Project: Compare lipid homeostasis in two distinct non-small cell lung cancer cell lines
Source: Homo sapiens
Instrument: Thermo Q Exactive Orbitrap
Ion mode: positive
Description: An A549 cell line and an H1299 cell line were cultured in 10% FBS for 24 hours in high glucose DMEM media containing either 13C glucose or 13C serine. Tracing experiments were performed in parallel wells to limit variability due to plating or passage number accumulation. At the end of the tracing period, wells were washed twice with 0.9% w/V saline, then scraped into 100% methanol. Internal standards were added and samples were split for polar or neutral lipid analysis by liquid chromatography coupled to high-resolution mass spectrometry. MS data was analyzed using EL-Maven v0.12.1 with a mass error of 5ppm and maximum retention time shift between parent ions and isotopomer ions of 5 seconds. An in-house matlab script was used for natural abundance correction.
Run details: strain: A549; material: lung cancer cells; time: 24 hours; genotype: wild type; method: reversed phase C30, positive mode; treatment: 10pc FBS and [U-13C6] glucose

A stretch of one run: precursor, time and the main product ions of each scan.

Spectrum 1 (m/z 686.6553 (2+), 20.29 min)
105.0698; 833 | 106.0733; 132 | 131.0856; 121 | 384.3250; 332 | 385.3286; 434 | 386.3410; 1000 | 387.3443; 863 | 402.3536; 117 | 403.3671; 149 | 404.3710; 119

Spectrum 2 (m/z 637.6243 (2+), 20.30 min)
55.0544; 41 | 59.0492; 42 | 83.0855; 46 | 100.1119; 1000 | 117.1386; 230 | 338.3417; 260 | 355.3677; 892 | 364.3574; 182 | 381.3834; 852 | 619.6130; 674

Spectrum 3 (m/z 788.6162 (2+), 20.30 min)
59.0493; 20 | 86.0964; 45 | 184.0732; 1000 | 185.0766; 48

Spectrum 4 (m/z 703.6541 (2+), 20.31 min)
105.0698; 465 | 117.0699; 216 | 131.0854; 271 | 359.3127; 271 | 384.3255; 525 | 385.3288; 1000 | 386.3319; 616 | 401.3519; 245 | 402.3556; 462 | 403.3587; 294

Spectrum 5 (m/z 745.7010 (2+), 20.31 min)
60.0809; 166 | 105.0698; 576 | 117.0698; 153 | 131.0855; 188 | 384.3257; 1000 | 385.3281; 541 | 386.3420; 578 | 387.3446; 673 | 401.3536; 618 | 402.3569; 260

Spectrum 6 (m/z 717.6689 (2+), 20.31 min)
105.0697; 1000 | 122.0959; 231 | 131.0856; 277 | 372.3251; 267 | 382.3087; 249 | 384.3253; 977 | 385.3289; 401 | 386.3417; 400 | 387.3439; 623 | 401.3524; 373

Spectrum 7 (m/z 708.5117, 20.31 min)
100.1121; 69 | 174.2177; 50 | 355.7733; 51 | 383.3992; 115 | 439.2030; 329 | 495.2657; 1000 | 551.3276; 555 | 607.3909; 370 | 640.2073; 49 | 663.4474; 150

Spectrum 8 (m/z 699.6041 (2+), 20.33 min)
105.0698; 833 | 117.0701; 202 | 122.0964; 211 | 131.0855; 289 | 382.3106; 481 | 384.3260; 1000 | 399.3353; 282 | 400.3572; 235 | 401.3518; 360 | 417.3464; 171

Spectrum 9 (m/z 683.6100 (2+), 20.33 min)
100.1119; 681 | 105.0698; 413 | 131.0853; 210 | 365.3607; 255 | 381.3832; 489 | 382.3864; 987 | 383.3898; 761 | 384.3253; 886 | 401.3528; 302 | 647.6352; 1000

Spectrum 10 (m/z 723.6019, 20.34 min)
59.0605; 18 | 91.9910; 41 | 130.0824; 23 | 264.8320; 22 | 355.1830; 21 | 355.8170; 24 | 495.2703; 21 | 723.5995; 1000

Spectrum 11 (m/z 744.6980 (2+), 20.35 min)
60.0809; 153 | 105.0698; 600 | 117.0699; 103 | 122.0964; 102 | 131.0851; 157 | 355.2986; 100 | 384.3256; 750 | 386.3412; 1000 | 401.3521; 341 | 403.3672; 284

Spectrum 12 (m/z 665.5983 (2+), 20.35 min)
55.0543; 30 | 83.0855; 79 | 100.1120; 957 | 117.1384; 210 | 364.3561; 255 | 366.3722; 198 | 381.3837; 924 | 383.3990; 1000 | 384.3232; 37 | 647.6439; 615

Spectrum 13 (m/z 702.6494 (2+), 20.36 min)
105.0698; 355 | 117.0699; 176 | 131.0855; 207 | 355.2991; 135 | 356.3027; 134 | 358.3101; 222 | 384.3256; 869 | 385.3288; 1000 | 401.3524; 434 | 402.3555; 420

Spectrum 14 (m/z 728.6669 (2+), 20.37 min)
105.0698; 577 | 117.0697; 93 | 131.0851; 158 | 355.2978; 145 | 384.3252; 1000 | 386.3409; 703 | 400.3575; 205 | 401.3515; 511 | 403.3674; 107 | 665.5992; 99

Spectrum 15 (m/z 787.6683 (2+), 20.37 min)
86.0964; 85 | 124.9997; 25 | 184.0732; 1000

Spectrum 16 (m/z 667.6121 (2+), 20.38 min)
100.1119; 654 | 101.1154; 182 | 105.0698; 887 | 382.3860; 417 | 383.3921; 346 | 384.3262; 512 | 384.4015; 433 | 385.4054; 226 | 386.3412; 1000 | 649.6500; 617

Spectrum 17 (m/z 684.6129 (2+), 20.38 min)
100.1119; 439 | 105.0698; 761 | 131.0854; 327 | 382.3849; 435 | 383.3913; 472 | 384.3253; 817 | 385.3282; 1000 | 386.3400; 343 | 402.3546; 326 | 648.6372; 618

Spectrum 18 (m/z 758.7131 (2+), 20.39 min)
74.0963; 679 | 105.0698; 532 | 131.0853; 121 | 355.2976; 126 | 384.3254; 644 | 386.3411; 122 | 395.3503; 158 | 401.3524; 288 | 414.3723; 1000 | 431.3975; 216

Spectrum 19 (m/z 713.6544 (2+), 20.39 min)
105.0698; 702 | 117.0698; 103 | 122.0963; 89 | 131.0856; 110 | 384.3259; 553 | 386.3415; 283 | 387.3454; 122 | 401.3519; 133 | 414.3726; 1000 | 431.3993; 85

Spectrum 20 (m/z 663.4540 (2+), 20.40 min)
100.1121; 402 | 117.1386; 79 | 364.3575; 176 | 381.3835; 690 | 383.1403; 172 | 439.2032; 577 | 495.2652; 1000 | 551.3321; 282 | 607.3920; 98 | 645.6315; 276

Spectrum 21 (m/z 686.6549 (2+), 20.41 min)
105.0698; 970 | 106.0731; 153 | 117.0697; 123 | 131.0854; 144 | 384.3256; 320 | 385.3291; 486 | 386.3411; 1000 | 387.3444; 911 | 402.3549; 149 | 403.3678; 149

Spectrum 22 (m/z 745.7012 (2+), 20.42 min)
60.0810; 165 | 105.0700; 567 | 131.0856; 188 | 384.3258; 1000 | 385.3293; 530 | 386.3416; 499 | 387.3450; 601 | 401.3531; 607 | 402.3552; 235 | 404.3714; 137

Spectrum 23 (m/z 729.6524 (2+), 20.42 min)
105.0699; 752 | 117.0700; 298 | 131.0859; 326 | 384.3257; 1000 | 385.3295; 389 | 386.3412; 734 | 387.3452; 285 | 401.3531; 584 | 412.3579; 628 | 429.3839; 288

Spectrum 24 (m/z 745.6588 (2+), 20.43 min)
105.0700; 562 | 131.0855; 234 | 355.2993; 166 | 384.3258; 1000 | 385.3291; 462 | 386.3419; 475 | 387.3454; 635 | 401.3536; 605 | 402.3561; 227 | 665.5925; 180

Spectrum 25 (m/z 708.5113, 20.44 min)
100.1121; 79 | 272.2206; 60 | 383.1412; 67 | 405.0548; 43 | 432.2419; 45 | 439.2029; 324 | 495.2655; 1000 | 551.3290; 581 | 607.3898; 316 | 663.4446; 107

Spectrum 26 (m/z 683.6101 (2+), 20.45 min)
100.1120; 650 | 105.0697; 359 | 131.0855; 188 | 365.3602; 202 | 381.3833; 441 | 382.3866; 1000 | 383.3894; 659 | 384.3256; 946 | 401.3517; 221 | 647.6351; 752

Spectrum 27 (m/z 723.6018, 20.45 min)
59.0494; 21 | 59.0606; 20 | 60.0808; 20 | 131.0813; 21 | 200.8185; 19 | 267.8801; 24 | 343.0289; 23 | 372.1293; 25 | 453.9648; 20 | 723.6005; 1000

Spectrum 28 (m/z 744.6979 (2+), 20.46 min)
60.0810; 139 | 105.0697; 533 | 117.0698; 83 | 131.0854; 136 | 355.2990; 146 | 384.3256; 887 | 386.3416; 1000 | 400.3575; 105 | 401.3522; 450 | 403.3678; 290

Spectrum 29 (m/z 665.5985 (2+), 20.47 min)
55.0543; 23 | 83.0853; 47 | 100.1120; 1000 | 117.1386; 251 | 364.3566; 225 | 366.3723; 217 | 381.3834; 950 | 383.3989; 993 | 384.3247; 41 | 647.6440; 645

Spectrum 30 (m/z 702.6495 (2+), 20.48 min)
105.0698; 408 | 117.0698; 210 | 131.0855; 273 | 355.2987; 127 | 356.3023; 138 | 358.3096; 236 | 384.3257; 789 | 385.3290; 1000 | 401.3520; 378 | 402.3556; 459

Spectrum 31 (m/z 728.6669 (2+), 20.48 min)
105.0698; 423 | 117.0697; 124 | 122.0961; 106 | 131.0854; 138 | 145.1010; 98 | 355.2970; 103 | 384.3257; 1000 | 386.3404; 606 | 401.3518; 381 | 403.3682; 130

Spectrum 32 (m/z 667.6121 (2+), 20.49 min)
100.1119; 495 | 105.0698; 735 | 381.3830; 223 | 382.3864; 380 | 383.3918; 311 | 384.3259; 476 | 384.4012; 374 | 385.4063; 199 | 386.3412; 1000 | 649.6511; 466

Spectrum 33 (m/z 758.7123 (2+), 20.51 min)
74.0964; 711 | 105.0698; 479 | 117.0698; 95 | 122.0967; 96 | 131.0853; 135 | 384.3267; 674 | 386.3412; 171 | 401.3519; 257 | 414.3730; 1000 | 431.3996; 170

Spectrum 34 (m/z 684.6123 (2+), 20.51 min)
100.1120; 359 | 105.0697; 658 | 131.0853; 273 | 382.3862; 470 | 383.3899; 514 | 384.3256; 750 | 384.3925; 250 | 385.3291; 1000 | 402.3565; 339 | 648.6410; 463

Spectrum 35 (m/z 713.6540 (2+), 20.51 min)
105.0698; 770 | 117.0697; 137 | 131.0854; 136 | 355.2994; 86 | 384.3257; 501 | 386.3409; 208 | 387.3443; 89 | 401.3484; 182 | 414.3723; 1000 | 431.3983; 166

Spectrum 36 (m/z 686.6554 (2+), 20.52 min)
105.0698; 918 | 106.0731; 145 | 122.0962; 135 | 131.0853; 140 | 384.3256; 347 | 385.3286; 491 | 386.3412; 1000 | 387.3444; 907 | 402.3555; 146 | 403.3680; 125

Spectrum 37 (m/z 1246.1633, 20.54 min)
91.9978; 23 | 100.1119; 328 | 117.1386; 48 | 364.3568; 240 | 381.3831; 1000 | 645.6284; 916

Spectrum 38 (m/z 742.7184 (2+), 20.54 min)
58.0652; 153 | 74.0965; 140 | 105.0697; 732 | 122.0962; 105 | 384.3259; 139 | 386.3410; 1000 | 401.3513; 74 | 403.3685; 165 | 414.3722; 843 | 431.3987; 93

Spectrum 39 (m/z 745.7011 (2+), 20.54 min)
105.0698; 585 | 117.0697; 200 | 131.0853; 256 | 384.3255; 1000 | 385.3297; 471 | 386.3412; 529 | 387.3447; 611 | 401.3527; 701 | 402.3565; 283 | 665.5903; 156

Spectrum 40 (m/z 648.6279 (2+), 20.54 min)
252.2682; 124 | 264.2681; 1000 | 276.3076; 23 | 282.2791; 131

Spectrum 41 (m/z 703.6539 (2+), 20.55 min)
105.0697; 495 | 117.0698; 190 | 131.0853; 256 | 359.3131; 270 | 384.3252; 505 | 385.3290; 1000 | 386.3322; 664 | 401.3514; 247 | 402.3552; 458 | 403.3593; 302

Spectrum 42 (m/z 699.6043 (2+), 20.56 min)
105.0697; 989 | 117.0698; 150 | 122.0964; 217 | 131.0857; 202 | 382.3119; 371 | 384.3250; 1000 | 387.3436; 212 | 399.3350; 239 | 401.3503; 372 | 415.3755; 243

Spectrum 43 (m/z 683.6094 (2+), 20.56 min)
100.1120; 633 | 101.1152; 183 | 105.0697; 319 | 365.3592; 208 | 381.3828; 422 | 382.3864; 900 | 383.3900; 611 | 384.3253; 934 | 401.3520; 265 | 647.6353; 1000

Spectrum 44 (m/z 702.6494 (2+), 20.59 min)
105.0698; 423 | 117.0696; 188 | 131.0854; 257 | 355.2992; 129 | 356.3027; 127 | 358.3095; 237 | 384.3255; 811 | 385.3289; 1000 | 401.3519; 398 | 402.3553; 440

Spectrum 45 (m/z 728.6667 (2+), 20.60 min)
60.0809; 52 | 105.0698; 619 | 117.0697; 100 | 131.0856; 157 | 355.2978; 125 | 384.3254; 1000 | 386.3411; 799 | 401.3520; 400 | 403.3679; 144 | 414.3732; 298

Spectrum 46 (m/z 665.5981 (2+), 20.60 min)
55.0543; 25 | 83.0855; 43 | 100.1120; 925 | 117.1385; 202 | 364.3568; 230 | 366.3722; 217 | 381.3835; 1000 | 383.3990; 900 | 384.3239; 44 | 647.6443; 693

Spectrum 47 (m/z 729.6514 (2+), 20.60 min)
105.0698; 932 | 117.0696; 207 | 131.0854; 316 | 384.3255; 1000 | 385.3288; 339 | 386.3417; 677 | 387.3459; 254 | 401.3527; 465 | 412.3570; 481 | 429.3823; 193

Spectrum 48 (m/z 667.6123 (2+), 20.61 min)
100.1120; 547 | 105.0698; 762 | 131.0858; 136 | 382.3861; 363 | 383.3922; 327 | 384.3265; 385 | 384.4016; 390 | 385.4067; 223 | 386.3411; 1000 | 649.6499; 547

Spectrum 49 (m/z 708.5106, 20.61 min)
100.1122; 62 | 383.1415; 88 | 383.3976; 55 | 439.2029; 300 | 495.2653; 1000 | 551.3270; 553 | 604.5475; 55 | 607.3913; 247 | 633.6284; 52 | 663.4531; 89

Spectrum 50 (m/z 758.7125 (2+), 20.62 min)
74.0964; 730 | 105.0698; 562 | 122.0966; 124 | 131.0856; 158 | 355.2983; 105 | 384.3258; 672 | 386.3424; 260 | 401.3499; 257 | 414.3730; 1000 | 431.3971; 174

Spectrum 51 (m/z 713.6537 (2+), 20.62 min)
105.0698; 685 | 117.0700; 99 | 131.0852; 140 | 355.2988; 125 | 384.3254; 554 | 386.3408; 208 | 387.3434; 151 | 401.3519; 199 | 414.3727; 1000 | 431.3983; 120

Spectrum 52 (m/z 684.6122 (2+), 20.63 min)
100.1119; 307 | 105.0698; 627 | 117.0699; 312 | 131.0855; 415 | 382.3866; 520 | 383.3896; 489 | 384.3250; 874 | 385.3292; 1000 | 401.3531; 312 | 648.6404; 542

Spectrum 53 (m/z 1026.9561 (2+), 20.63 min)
105.0698; 109 | 117.0698; 73 | 131.0852; 111 | 145.1009; 46 | 355.2976; 104 | 367.2993; 63 | 384.3259; 1000 | 386.3358; 33 | 401.3521; 534 | 665.5967; 240

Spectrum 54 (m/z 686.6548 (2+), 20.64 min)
105.0698; 937 | 106.0731; 178 | 131.0854; 158 | 384.3255; 364 | 385.3293; 514 | 386.3412; 1000 | 387.3445; 941 | 402.3549; 167 | 403.3677; 133 | 404.3712; 113

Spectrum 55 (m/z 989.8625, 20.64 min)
122.9744; 21 | 207.8259; 24 | 272.0287; 27 | 354.8852; 25 | 581.0789; 24 | 705.5890; 914 | 989.8610; 1000

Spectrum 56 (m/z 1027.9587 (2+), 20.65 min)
105.0697; 259 | 117.0697; 152 | 131.0853; 170 | 355.2986; 162 | 384.3254; 1000 | 385.3286; 706 | 401.3515; 566 | 402.3544; 340 | 665.5936; 134 | 666.6006; 260

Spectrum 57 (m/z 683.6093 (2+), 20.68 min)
100.1120; 622 | 105.0697; 330 | 131.0854; 209 | 365.3594; 189 | 381.3830; 415 | 382.3867; 771 | 383.3900; 551 | 384.3252; 1000 | 401.3520; 372 | 647.6349; 927

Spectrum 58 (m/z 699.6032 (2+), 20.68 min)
105.0699; 1000 | 117.0697; 234 | 131.0854; 269 | 382.3095; 268 | 384.3256; 884 | 399.3361; 243 | 400.3130; 135 | 400.3620; 312 | 401.3539; 366 | 415.3720; 145

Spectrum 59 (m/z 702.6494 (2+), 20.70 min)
105.0698; 382 | 117.0699; 209 | 131.0855; 249 | 356.3024; 140 | 358.3094; 208 | 384.3257; 893 | 385.3290; 1000 | 401.3519; 394 | 402.3553; 504 | 666.6011; 142

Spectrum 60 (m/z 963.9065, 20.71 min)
100.1120; 355 | 117.1385; 49 | 128.9553; 23 | 364.3574; 205 | 381.3838; 1000 | 447.3422; 21 | 634.6049; 22 | 645.6284; 816 | 709.4296; 27 | 923.2073; 29

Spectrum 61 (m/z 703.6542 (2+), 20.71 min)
105.0698; 595 | 131.0854; 265 | 358.3102; 228 | 359.3134; 281 | 384.3248; 470 | 385.3289; 1000 | 386.3325; 677 | 401.3517; 251 | 402.3554; 500 | 403.3584; 343

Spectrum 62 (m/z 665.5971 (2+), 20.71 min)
83.0853; 60 | 95.0853; 26 | 100.1119; 1000 | 117.1384; 229 | 364.3563; 226 | 366.3722; 242 | 381.3832; 1000 | 383.3989; 971 | 384.3257; 47 | 647.6440; 659

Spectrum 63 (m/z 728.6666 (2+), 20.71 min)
105.0697; 515 | 117.0697; 174 | 122.0962; 86 | 131.0854; 150 | 355.2967; 128 | 384.3252; 1000 | 386.3405; 657 | 401.3513; 492 | 403.3682; 129 | 647.6287; 100

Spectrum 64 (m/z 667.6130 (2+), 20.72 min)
100.1120; 801 | 101.1153; 247 | 105.0698; 1000 | 382.3871; 602 | 383.3934; 491 | 384.3263; 503 | 384.4012; 432 | 385.4044; 331 | 386.3419; 980 | 649.6502; 567

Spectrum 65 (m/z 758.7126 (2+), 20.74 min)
58.0652; 87 | 74.0964; 916 | 105.0698; 558 | 131.0857; 103 | 384.3254; 689 | 386.3407; 159 | 401.3524; 356 | 414.3728; 1000 | 431.3989; 149 | 695.6413; 112

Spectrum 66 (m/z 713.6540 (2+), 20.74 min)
105.0698; 813 | 117.0696; 102 | 122.0964; 99 | 131.0854; 141 | 384.3253; 579 | 386.3409; 230 | 387.3438; 98 | 401.3525; 132 | 414.3727; 1000 | 431.3984; 140

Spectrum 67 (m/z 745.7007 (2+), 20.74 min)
105.0699; 463 | 131.0859; 150 | 355.2982; 156 | 384.3256; 1000 | 385.3289; 434 | 386.3418; 492 | 387.3450; 506 | 401.3537; 586 | 402.3544; 184 | 665.5999; 207

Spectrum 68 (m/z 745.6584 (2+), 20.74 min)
105.0699; 471 | 131.0854; 160 | 384.3255; 1000 | 385.3291; 369 | 386.3412; 448 | 387.3438; 570 | 401.3531; 523 | 402.3556; 152 | 404.3722; 121 | 665.5927; 127

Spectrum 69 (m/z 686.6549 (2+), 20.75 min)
105.0698; 983 | 106.0731; 179 | 131.0856; 177 | 384.3253; 329 | 385.3293; 475 | 386.3410; 1000 | 387.3445; 986 | 402.3550; 181 | 403.3665; 154 | 404.3701; 130

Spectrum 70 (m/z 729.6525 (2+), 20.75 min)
105.0699; 670 | 117.0697; 260 | 131.0855; 366 | 384.3259; 1000 | 385.3299; 284 | 386.3414; 520 | 387.3459; 174 | 401.3523; 417 | 412.3568; 554 | 429.3846; 250

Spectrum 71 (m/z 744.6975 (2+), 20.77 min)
59.0606; 101 | 60.0809; 149 | 105.0699; 509 | 117.0695; 105 | 131.0851; 121 | 355.2980; 118 | 384.3257; 794 | 386.3410; 1000 | 401.3521; 359 | 403.3679; 198

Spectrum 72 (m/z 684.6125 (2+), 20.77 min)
100.1120; 331 | 105.0697; 562 | 117.0697; 233 | 131.0855; 302 | 382.3861; 396 | 383.3886; 486 | 384.3255; 708 | 385.3286; 1000 | 402.3560; 218 | 648.6377; 492

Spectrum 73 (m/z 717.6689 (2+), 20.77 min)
105.0699; 1000 | 131.0856; 238 | 372.3256; 232 | 384.3257; 832 | 385.3284; 224 | 386.3410; 368 | 387.3448; 501 | 399.3365; 196 | 401.3513; 332 | 417.3465; 217

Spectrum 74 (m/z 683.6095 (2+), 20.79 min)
100.1120; 638 | 105.0698; 323 | 365.3600; 201 | 366.3638; 179 | 381.3830; 394 | 382.3867; 938 | 383.3898; 604 | 384.3253; 938 | 401.3524; 325 | 647.6345; 1000

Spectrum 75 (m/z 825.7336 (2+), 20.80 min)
60.0809; 21 | 86.0963; 83 | 124.9998; 36 | 184.0732; 1000 | 185.0768; 25

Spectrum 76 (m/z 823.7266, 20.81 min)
86.0963; 74 | 124.9995; 31 | 184.0732; 1000 | 185.0765; 31

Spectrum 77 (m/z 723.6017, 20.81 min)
55.9122; 27 | 59.0492; 59 | 59.0606; 34 | 81.9627; 27 | 132.1683; 29 | 394.2898; 30 | 452.4964; 34 | 698.7679; 37 | 723.5992; 1000

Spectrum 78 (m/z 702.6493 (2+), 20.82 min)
105.0697; 452 | 117.0697; 195 | 131.0853; 287 | 355.2994; 136 | 356.3019; 135 | 358.3097; 275 | 384.3256; 853 | 385.3287; 1000 | 401.3520; 409 | 402.3553; 502

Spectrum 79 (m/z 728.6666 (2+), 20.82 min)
105.0698; 419 | 117.0697; 110 | 131.0853; 195 | 355.2988; 83 | 384.3256; 1000 | 386.3417; 445 | 401.3525; 419 | 403.3673; 89 | 647.6354; 83 | 665.5950; 88

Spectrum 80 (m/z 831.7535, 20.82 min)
60.0808; 23 | 86.0963; 71 | 91.9912; 23 | 124.9999; 36 | 184.0733; 1000 | 185.0772; 31

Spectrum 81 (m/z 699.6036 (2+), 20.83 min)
91.9913; 126 | 105.0697; 727 | 117.0698; 145 | 131.0858; 290 | 355.2997; 145 | 382.3080; 336 | 384.3256; 1000 | 399.3354; 297 | 400.3575; 189 | 401.3515; 365

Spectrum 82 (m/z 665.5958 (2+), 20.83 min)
83.0855; 36 | 100.1120; 1000 | 105.0696; 26 | 117.1386; 212 | 364.3571; 221 | 366.3729; 244 | 381.3832; 980 | 383.3990; 997 | 384.3254; 41 | 647.6437; 667

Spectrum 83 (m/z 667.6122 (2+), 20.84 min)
100.1120; 638 | 105.0698; 952 | 131.0855; 223 | 382.3863; 442 | 383.3928; 434 | 384.3254; 462 | 384.4013; 399 | 385.4060; 255 | 386.3410; 1000 | 649.6483; 589

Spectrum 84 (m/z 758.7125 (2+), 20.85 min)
74.0964; 809 | 105.0697; 715 | 122.0962; 83 | 131.0854; 86 | 355.2982; 125 | 384.3256; 738 | 386.3409; 164 | 401.3546; 321 | 414.3732; 1000 | 431.4004; 198

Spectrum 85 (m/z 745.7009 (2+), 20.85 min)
60.0809; 195 | 105.0698; 597 | 117.0698; 141 | 131.0856; 246 | 384.3254; 1000 | 385.3293; 437 | 386.3422; 516 | 387.3448; 652 | 401.3523; 454 | 402.3569; 185

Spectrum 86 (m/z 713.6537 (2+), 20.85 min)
105.0699; 679 | 117.0698; 82 | 131.0852; 114 | 355.2994; 96 | 384.3260; 497 | 386.3415; 191 | 401.3515; 168 | 412.3549; 86 | 414.3727; 1000 | 431.3975; 126

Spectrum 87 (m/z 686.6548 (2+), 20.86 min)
105.0698; 973 | 106.0732; 171 | 122.0963; 138 | 131.0854; 155 | 384.3253; 340 | 385.3287; 516 | 386.3409; 1000 | 387.3445; 989 | 402.3549; 142 | 403.3689; 137

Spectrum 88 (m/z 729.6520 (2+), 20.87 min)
105.0698; 732 | 117.0695; 251 | 131.0855; 388 | 384.3255; 1000 | 385.3291; 387 | 386.3409; 498 | 401.3514; 497 | 402.3564; 192 | 412.3559; 555 | 429.3844; 271

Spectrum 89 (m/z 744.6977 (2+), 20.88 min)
60.0809; 138 | 105.0698; 560 | 122.0962; 97 | 131.0854; 137 | 355.2973; 119 | 384.3254; 766 | 386.3411; 1000 | 399.3355; 86 | 401.3516; 376 | 403.3682; 214

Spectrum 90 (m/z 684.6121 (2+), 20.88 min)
100.1118; 446 | 105.0696; 641 | 117.0694; 273 | 131.0855; 348 | 382.3861; 521 | 383.3890; 558 | 384.3243; 795 | 385.3291; 1000 | 402.3569; 291 | 648.6379; 647

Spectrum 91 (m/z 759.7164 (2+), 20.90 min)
59.0606; 830 | 74.0965; 1000 | 91.9975; 240 | 105.0696; 538 | 384.3246; 422 | 385.3297; 499 | 387.3439; 155 | 414.3718; 461 | 415.3768; 676 | 432.4009; 197

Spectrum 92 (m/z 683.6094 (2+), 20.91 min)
100.1119; 691 | 105.0698; 339 | 131.0853; 189 | 365.3597; 215 | 381.3838; 425 | 382.3862; 875 | 383.3896; 722 | 384.3253; 917 | 401.3521; 281 | 647.6345; 1000

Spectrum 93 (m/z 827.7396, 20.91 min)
86.0962; 70 | 124.9994; 34 | 184.0732; 1000 | 185.0771; 26

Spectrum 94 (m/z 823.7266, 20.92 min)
86.0963; 84 | 124.9997; 38 | 184.0732; 1000 | 185.0766; 34

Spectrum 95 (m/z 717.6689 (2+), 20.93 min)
105.0697; 1000 | 131.0852; 250 | 372.3251; 270 | 382.3093; 230 | 384.3251; 939 | 385.3296; 337 | 386.3416; 326 | 387.3440; 495 | 401.3528; 438 | 417.3453; 277

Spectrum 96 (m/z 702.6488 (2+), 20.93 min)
105.0697; 409 | 117.0697; 165 | 131.0853; 242 | 355.2991; 118 | 358.3096; 215 | 384.3254; 776 | 385.3286; 1000 | 401.3519; 372 | 402.3554; 441 | 666.5995; 119

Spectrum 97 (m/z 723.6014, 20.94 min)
59.0494; 22 | 59.0606; 20 | 103.0916; 22 | 241.9778; 22 | 356.0517; 27 | 465.2430; 25 | 684.5982; 28 | 723.5994; 1000

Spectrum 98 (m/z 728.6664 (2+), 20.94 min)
105.0697; 371 | 117.0698; 88 | 131.0852; 167 | 355.2972; 138 | 384.3253; 1000 | 386.3416; 445 | 401.3523; 460 | 403.3676; 77 | 647.6291; 93 | 665.5961; 91

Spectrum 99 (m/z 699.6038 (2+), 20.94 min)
105.0697; 709 | 117.0698; 118 | 131.0856; 255 | 355.3004; 166 | 382.3101; 402 | 384.3246; 1000 | 399.3368; 325 | 400.3572; 185 | 401.3510; 284 | 417.3468; 194

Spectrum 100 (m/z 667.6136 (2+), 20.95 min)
100.1120; 505 | 105.0698; 815 | 381.3828; 200 | 382.3874; 429 | 383.3929; 427 | 384.3255; 430 | 384.4012; 364 | 385.4065; 266 | 386.3414; 1000 | 649.6528; 503

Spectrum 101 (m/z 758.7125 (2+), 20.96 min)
74.0963; 963 | 105.0697; 542 | 131.0855; 161 | 355.2991; 91 | 384.3249; 729 | 386.3428; 222 | 401.3510; 445 | 412.3566; 88 | 414.3723; 1000 | 431.3989; 202

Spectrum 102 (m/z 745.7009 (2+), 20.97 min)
60.0809; 130 | 105.0697; 659 | 131.0854; 184 | 384.3255; 1000 | 385.3282; 438 | 386.3402; 507 | 387.3442; 681 | 401.3525; 563 | 402.3559; 261 | 404.3687; 139

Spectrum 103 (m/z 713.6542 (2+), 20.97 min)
105.0698; 631 | 117.0695; 99 | 131.0855; 135 | 355.2992; 77 | 384.3255; 488 | 386.3395; 179 | 387.3441; 77 | 401.3524; 133 | 414.3724; 1000 | 431.3975; 101

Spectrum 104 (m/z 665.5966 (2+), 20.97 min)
55.0544; 31 | 83.0852; 51 | 100.1119; 1000 | 117.1384; 215 | 364.3567; 240 | 366.3727; 224 | 381.3830; 961 | 383.3987; 927 | 384.3261; 48 | 647.6436; 647

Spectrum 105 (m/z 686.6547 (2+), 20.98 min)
105.0698; 836 | 106.0732; 179 | 117.0696; 130 | 131.0855; 176 | 384.3251; 331 | 385.3288; 486 | 386.3411; 948 | 387.3445; 1000 | 402.3552; 142 | 404.3709; 144

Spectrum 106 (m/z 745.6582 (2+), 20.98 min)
60.0810; 143 | 105.0697; 590 | 117.0699; 161 | 131.0854; 208 | 384.3255; 1000 | 385.3290; 468 | 386.3419; 531 | 387.3448; 543 | 401.3528; 506 | 402.3569; 225

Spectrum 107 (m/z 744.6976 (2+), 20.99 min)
60.0809; 161 | 105.0698; 449 | 117.0698; 104 | 122.0964; 72 | 131.0855; 106 | 355.2997; 102 | 384.3257; 735 | 386.3409; 1000 | 401.3517; 302 | 403.3688; 226

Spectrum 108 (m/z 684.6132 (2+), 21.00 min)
100.1121; 397 | 105.0698; 663 | 117.0697; 321 | 131.0854; 395 | 382.3857; 558 | 383.3905; 614 | 384.3256; 801 | 385.3289; 1000 | 402.3542; 296 | 648.6371; 566

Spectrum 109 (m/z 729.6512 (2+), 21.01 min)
105.0697; 651 | 117.0698; 242 | 131.0852; 313 | 384.3250; 1000 | 385.3291; 284 | 386.3412; 504 | 387.3436; 137 | 401.3528; 454 | 412.3566; 543 | 429.3848; 259

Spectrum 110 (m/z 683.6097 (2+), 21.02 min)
100.1120; 686 | 105.0697; 333 | 131.0853; 218 | 365.3601; 221 | 381.3831; 441 | 382.3867; 968 | 383.3898; 706 | 384.3255; 938 | 401.3524; 271 | 647.6348; 1000

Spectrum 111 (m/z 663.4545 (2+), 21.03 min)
100.1119; 420 | 117.1387; 81 | 364.3549; 151 | 381.3839; 762 | 383.1395; 147 | 439.2029; 524 | 495.2653; 1000 | 551.3276; 389 | 607.3895; 81 | 645.6292; 270

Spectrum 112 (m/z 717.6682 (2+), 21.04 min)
105.0697; 1000 | 117.0697; 210 | 122.0964; 248 | 131.0853; 247 | 384.3256; 992 | 385.3280; 295 | 386.3408; 341 | 387.3442; 468 | 401.3528; 339 | 417.3470; 262

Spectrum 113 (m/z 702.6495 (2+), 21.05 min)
105.0698; 381 | 117.0697; 187 | 131.0854; 232 | 355.2992; 120 | 356.3018; 128 | 358.3092; 175 | 384.3254; 864 | 385.3290; 1000 | 401.3524; 394 | 402.3553; 494

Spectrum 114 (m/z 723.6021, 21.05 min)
59.0494; 27 | 59.0608; 40 | 67.8843; 23 | 108.0271; 26 | 167.8733; 28 | 356.8206; 25 | 356.9229; 28 | 495.2619; 29 | 697.7558; 35 | 723.6002; 1000

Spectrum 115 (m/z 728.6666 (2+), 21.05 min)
105.0698; 431 | 117.0698; 106 | 131.0856; 180 | 145.1009; 80 | 355.2993; 121 | 384.3255; 1000 | 386.3410; 511 | 401.3516; 489 | 403.3672; 85 | 665.5965; 68

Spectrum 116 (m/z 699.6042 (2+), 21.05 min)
105.0698; 916 | 117.0697; 191 | 122.0964; 242 | 131.0854; 324 | 382.3099; 399 | 384.3253; 1000 | 399.3365; 312 | 400.3638; 302 | 401.3510; 292 | 417.3474; 308

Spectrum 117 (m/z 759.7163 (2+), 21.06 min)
59.0606; 1000 | 74.0964; 822 | 105.0700; 438 | 131.0857; 122 | 384.3235; 397 | 385.3306; 503 | 401.3530; 223 | 402.3569; 197 | 414.3715; 472 | 415.3759; 592

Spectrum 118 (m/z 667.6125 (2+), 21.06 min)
100.1119; 609 | 105.0698; 932 | 381.3827; 200 | 382.3868; 403 | 383.3939; 340 | 384.3252; 452 | 384.4010; 384 | 385.4051; 221 | 386.3410; 1000 | 649.6507; 546
